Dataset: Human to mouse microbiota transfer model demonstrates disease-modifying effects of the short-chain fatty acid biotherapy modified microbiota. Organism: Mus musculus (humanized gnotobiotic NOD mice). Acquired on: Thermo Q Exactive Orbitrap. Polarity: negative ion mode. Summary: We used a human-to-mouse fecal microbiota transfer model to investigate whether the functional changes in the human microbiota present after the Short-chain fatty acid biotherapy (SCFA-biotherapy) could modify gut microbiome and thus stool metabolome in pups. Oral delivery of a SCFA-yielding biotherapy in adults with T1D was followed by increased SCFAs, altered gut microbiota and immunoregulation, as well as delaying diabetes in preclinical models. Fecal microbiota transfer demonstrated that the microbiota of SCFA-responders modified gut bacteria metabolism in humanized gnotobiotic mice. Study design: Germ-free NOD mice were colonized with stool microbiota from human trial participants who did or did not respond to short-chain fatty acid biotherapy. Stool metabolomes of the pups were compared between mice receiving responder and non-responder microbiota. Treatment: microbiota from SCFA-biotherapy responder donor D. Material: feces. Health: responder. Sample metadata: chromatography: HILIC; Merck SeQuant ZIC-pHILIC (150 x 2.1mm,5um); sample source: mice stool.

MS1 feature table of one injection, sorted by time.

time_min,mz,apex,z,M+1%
7.65,352.104,2.3e6,-,-
7.65,309.061,2.3e6,-,-
7.65,235.061,2.3e6,-,-
7.65,338.124,2.3e6,-,-
7.65,139.040,2.3e6,-,-
7.65,309.097,2.2e6,-,-
7.65,141.019,2.2e6,-,-
7.65,167.071,2.2e6,-,-
7.65,276.054,2.2e6,-,-
7.65,276.087,2.1e6,-,-
7.65,299.150,2.1e6,-,-
7.65,266.103,2.1e6,-,-
7.65,394.114,2.1e6,-,-
7.65,180.067,2.1e6,-,-
7.65,338.088,2.0e6,-,-
7.65,353.087,2.0e6,-,-
7.65,322.128,2.0e6,-,-
7.65,237.077,2.0e6,-,-
7.65,354.118,1.9e6,-,-
7.65,357.167,1.8e6,-,-
7.65,301.093,1.8e6,-,-
7.65,183.066,1.8e6,-,-
7.65,96.960,1.7e6,-,-
7.65,286.604,1.6e6,-,-
7.65,195.033,1.6e6,-,-
7.65,203.129,1.5e6,-,-
7.66,195.086,3.1e6,-,-
7.66,229.145,3.1e6,-,-
7.66,355.102,3.0e6,-,-
7.66,181.098,3.0e6,-,-
7.66,299.075,3.0e6,-,-
7.66,225.077,3.0e6,-,-
7.66,365.136,3.0e6,-,-
7.66,258.099,2.9e6,-,-
7.66,263.129,2.9e6,-,-
7.66,466.292,2.9e6,-,-
7.66,255.051,2.8e6,-,-
7.66,348.109,2.8e6,-,-
7.66,339.156,2.8e6,-,-
7.66,161.045,2.8e6,-,-
7.66,442.198,2.8e6,-,-
7.66,301.120,2.8e6,-,-
7.66,171.066,2.8e6,-,-
7.66,143.035,2.7e6,-,-
7.66,475.130,2.7e6,-,-
7.66,225.088,2.7e6,-,-
7.66,168.067,2.7e6,-,-
7.66,350.124,2.7e6,-,-
7.66,321.110,2.7e6,-,-
7.66,153.056,2.7e6,-,-
7.66,465.322,2.7e6,-,-
7.66,323.161,2.6e6,-,-
7.66,192.067,2.6e6,-,-
7.66,405.265,2.6e6,-,-
7.66,284.114,2.5e6,-,-
7.66,316.083,2.5e6,-,-
7.66,181.051,2.5e6,-,-
7.66,389.163,2.5e6,-,-
7.66,367.103,2.5e6,-,-
7.66,336.109,2.5e6,-,-
7.66,201.077,2.5e6,-,-
7.66,179.083,2.4e6,-,-
7.66,208.062,2.4e6,-,-
7.66,376.103,2.4e6,-,-
7.66,422.265,2.3e6,-,-
7.66,215.093,2.3e6,-,-
7.66,222.077,2.2e6,-,-
7.66,337.092,2.1e6,-,-
7.66,246.098,2.1e6,-,-
7.66,282.097,2.1e6,-,-
7.66,349.201,2.1e6,-,-
7.66,231.088,2.0e6,-,-
7.66,260.092,1.9e6,-,-
7.66,165.067,1.9e6,-,-
7.66,489.237,1.9e6,-,-
7.66,290.068,1.9e6,-,-
7.66,303.072,1.8e6,-,-
7.66,379.248,1.8e6,-,-
7.66,154.051,1.8e6,-,-
7.66,293.151,1.8e6,-,-
7.66,391.178,1.8e6,-,-
7.66,458.276,1.8e6,-,-
7.66,331.151,1.8e6,-,-
7.66,317.114,1.8e6,-,-
7.66,154.062,1.8e6,-,-
7.66,167.035,1.8e6,-,-
7.66,409.222,1.7e6,-,-
7.66,207.067,1.7e6,-,-
7.66,279.123,1.7e6,-,-
7.66,236.092,1.7e6,-,-
7.66,317.197,1.6e6,-,-
7.66,280.118,1.5e6,-,-
7.66,420.132,1.5e6,-,-
7.66,153.067,1.5e6,-,-
7.66,145.051,1.4e6,-,-
7.66,229.108,1.4e6,-,-
7.66,197.082,1.3e6,-,-
7.68,322.093,3.0e6,-,-
7.68,283.132,3.0e6,-,-
7.68,195.077,3.0e6,-,-
7.68,244.082,2.8e6,-,-
7.68,401.217,2.7e6,-,-
7.68,292.083,2.6e6,-,-
7.68,256.082,2.5e6,-,-
7.68,123.045,2.4e6,-,-
7.68,235.028,2.4e6,-,-
7.68,128.035,2.4e6,-,-
7.68,212.092,2.3e6,-,-
7.68,115.040,2.3e6,-,-
7.68,467.166,2.3e6,-,-
7.68,366.119,2.3e6,-,-
7.68,217.108,2.2e6,-,-
7.68,219.087,2.2e6,-,-
7.68,300.109,2.2e6,-,-
7.68,230.103,2.1e6,-,-
7.68,172.098,2.1e6,-,-
7.68,220.073,2.1e6,-,-
7.68,313.092,2.1e6,-,-
7.68,245.103,2.0e6,-,-
7.68,213.087,2.0e6,-,-
7.68,219.033,2.0e6,-,-
7.68,274.130,2.0e6,-,-
7.68,285.098,1.9e6,-,-
7.68,134.047,1.9e6,-,-
7.68,247.039,1.9e6,-,-
7.68,197.056,1.9e6,-,-
7.68,283.047,1.8e6,-,-
7.68,281.115,1.8e6,-,-
7.68,320.113,1.8e6,-,-
7.68,226.109,1.8e6,-,-
7.68,200.056,1.8e6,-,-
7.68,170.046,1.8e6,-,-
7.68,310.129,1.7e6,-,-
7.68,277.072,1.7e6,-,-
7.68,351.109,1.7e6,-,-
7.68,201.114,1.6e6,-,-
7.68,233.104,1.6e6,-,-
7.68,368.134,1.6e6,-,-
7.68,248.093,1.5e6,-,-
7.68,368.080,1.2e6,-,-
7.69,269.092,2.9e6,-,-
7.69,305.088,2.7e6,-,-
7.69,281.066,2.6e6,-,-
7.69,182.046,2.5e6,-,-
7.69,231.135,2.4e6,-,-
7.69,176.036,2.2e6,-,-
7.69,155.035,2.1e6,-,-
7.69,216.078,2.1e6,-,-
7.69,364.104,1.9e6,-,-
7.69,283.082,1.8e6,-,-
7.69,274.075,1.7e6,-,-
7.69,159.030,1.5e6,-,-
7.71,289.093,2.2e6,-,-
7.71,126.056,1.3e6,-,-
7.72,213.041,3.0e6,-,-
7.72,246.077,2.8e6,-,-
7.72,207.086,2.7e6,-,-
7.72,211.072,2.5e6,-,-
7.72,221.012,2.4e6,-,-
7.72,247.083,2.4e6,-,-
7.72,168.030,2.0e6,-,-
7.72,251.023,1.3e6,-,-
7.72,258.070,1.2e6,-,-
7.72,217.601,1.0e6,-,-
7.74,214.108,2.1e6,-,-
7.74,219.124,1.4e6,-,-
7.74,183.030,1.2e6,-,-
7.74,177.077,1.1e6,-,-
7.74,332.045,1.1e6,-,-
7.75,144.066,2.9e6,-,-
7.75,194.082,1.0e6,-,-
7.75,231.033,7.6e5,-,-
7.75,114.936,7.0e5,-,-
7.75,318.065,7.0e5,-,-
7.77,134.061,1.3e6,-,-
7.78,190.018,2.1e6,-,-
7.78,134.037,1.0e6,-,-
7.78,405.118,1.0e6,-,-
7.78,251.077,4.3e5,-,-
7.80,249.088,2.7e6,-,-
7.80,350.088,2.2e6,-,-
7.80,265.107,2.0e6,-,-
7.80,166.014,1.5e6,-,-
7.80,210.992,1.3e6,-,-
7.80,315.109,1.2e6,-,-
7.80,396.129,8.4e5,-,-
7.80,282.252,7.9e5,-,-
7.80,313.140,7.4e5,-,-
7.80,513.328,5.8e5,-,-
7.80,443.118,5.4e5,-,-
7.80,257.103,5.3e5,-,-
7.80,267.099,4.7e5,-,-
7.81,245.058,2.0e6,-,-
7.81,327.108,5.7e5,-,-
7.81,304.083,4.7e5,-,-
7.81,270.047,4.7e5,-,-
7.83,343.100,1.3e6,-,-
7.83,363.128,1.1e6,-,-
7.83,433.124,8.0e5,-,-
7.83,251.103,6.8e5,-,-
